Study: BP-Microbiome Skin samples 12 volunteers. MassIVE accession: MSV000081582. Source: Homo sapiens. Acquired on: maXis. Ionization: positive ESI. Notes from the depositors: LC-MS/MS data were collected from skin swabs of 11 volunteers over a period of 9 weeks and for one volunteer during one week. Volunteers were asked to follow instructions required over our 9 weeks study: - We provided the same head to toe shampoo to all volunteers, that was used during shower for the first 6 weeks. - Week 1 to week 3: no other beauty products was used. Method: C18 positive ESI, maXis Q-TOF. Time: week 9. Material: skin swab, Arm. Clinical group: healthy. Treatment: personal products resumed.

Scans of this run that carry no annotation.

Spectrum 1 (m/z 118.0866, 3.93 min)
100.0787 <230>
118.0860 <1000>

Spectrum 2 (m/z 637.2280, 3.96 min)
133.0876 <356>
146.0946 <319>
163.0375 <319>
182.0666 <337>
205.0531 <306>
335.1105 <488>
345.1594 <387>
365.2389 <369>
379.0903 <306>
427.1479 <306>
543.1978 <381>
568.3247 <369>
583.2260 <550>
637.2263 <1000>

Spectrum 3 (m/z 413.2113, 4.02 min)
100.0489 <556>
125.0941 <1000>
133.0749 <708>
143.1089 <556>
168.1096 <472>
183.1020 <660>
209.1150 <632>
231.1250 <585>
355.1878 <585>
391.1559 <481>
397.1469 <613>
411.1456 <623>
411.1896 <462>
411.2383 <585>

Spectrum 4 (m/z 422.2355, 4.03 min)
125.0608 <845>
143.0779 <732>
155.1027 <831>
157.0921 <760>
175.1118 <873>
177.0533 <845>
184.1376 <873>
213.1125 <845>
229.1527 <774>
245.1208 <718>
332.1328 <957>
385.1996 <732>
386.2256 <943>
403.2339 <1000>

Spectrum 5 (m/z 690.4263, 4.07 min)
90.1047 <296>
137.0625 <515>
151.1107 <306>
155.1077 <316>
215.1269 <796>
216.1297 <490>
267.0047 <301>
303.1867 <444>
303.2282 <332>
448.2530 <408>
465.1948 <291>
479.2729 <352>
655.3765 <373>
690.4271 <1000>

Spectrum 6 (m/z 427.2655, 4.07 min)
94.0377 <174>
178.1210 <201>
181.0353 <184>
199.1328 <181>
223.0254 <174>
269.1399 <211>
305.1907 <207>
307.0898 <197>
359.1403 <177>
374.2098 <184>
396.1731 <247>
402.0348 <244>
425.2891 <171>
427.2643 <1000>

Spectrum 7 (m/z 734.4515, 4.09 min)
107.0511 <536>
134.0928 <328>
163.0781 <339>
195.0610 <323>
215.1279 <656>
223.1501 <312>
303.1899 <355>
353.0296 <328>
387.2422 <339>
403.1494 <388>
421.2112 <333>
450.9338 <312>
699.1808 <339>
734.4499 <1000>

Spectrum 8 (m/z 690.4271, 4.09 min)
185.0939 <364>
197.1130 <289>
215.1269 <572>
272.1027 <358>
283.0984 <283>
307.9962 <294>
315.1191 <289>
325.1598 <305>
348.2055 <326>
355.1206 <380>
377.1883 <310>
398.1421 <353>
655.2269 <332>
690.4197 <1000>

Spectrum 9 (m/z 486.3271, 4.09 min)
103.0750 <385>
145.0752 <216>
147.1055 <311>
182.1094 <230>
193.1251 <205>
221.1354 <223>
247.1826 <216>
292.1673 <208>
351.2279 <223>
382.0297 <205>
387.1953 <230>
459.0923 <216>
480.3180 <201>
486.3282 <1000>

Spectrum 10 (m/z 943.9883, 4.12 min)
119.0480 <337>
133.0887 <321>
184.0459 <305>
223.0995 <273>
251.0730 <289>
289.1338 <278>
290.1318 <278>
339.1140 <315>
355.1952 <278>
419.1449 <278>
476.2180 <342>
501.2216 <337>
552.5964 <289>
943.9861 <1000>

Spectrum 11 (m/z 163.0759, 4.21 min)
84.9609 <359>
105.0309 <1000>
143.9946 <391>
163.0726 <846>

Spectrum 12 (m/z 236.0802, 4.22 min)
100.9896 <192>
105.0327 <192>
113.0566 <200>
136.9927 <215>
145.0201 <496>
157.0747 <208>
160.0736 <173>
165.0233 <188>
179.0747 <265>
201.0646 <258>
221.0289 <185>
222.1416 <173>
229.0716 <192>
236.0810 <1000>
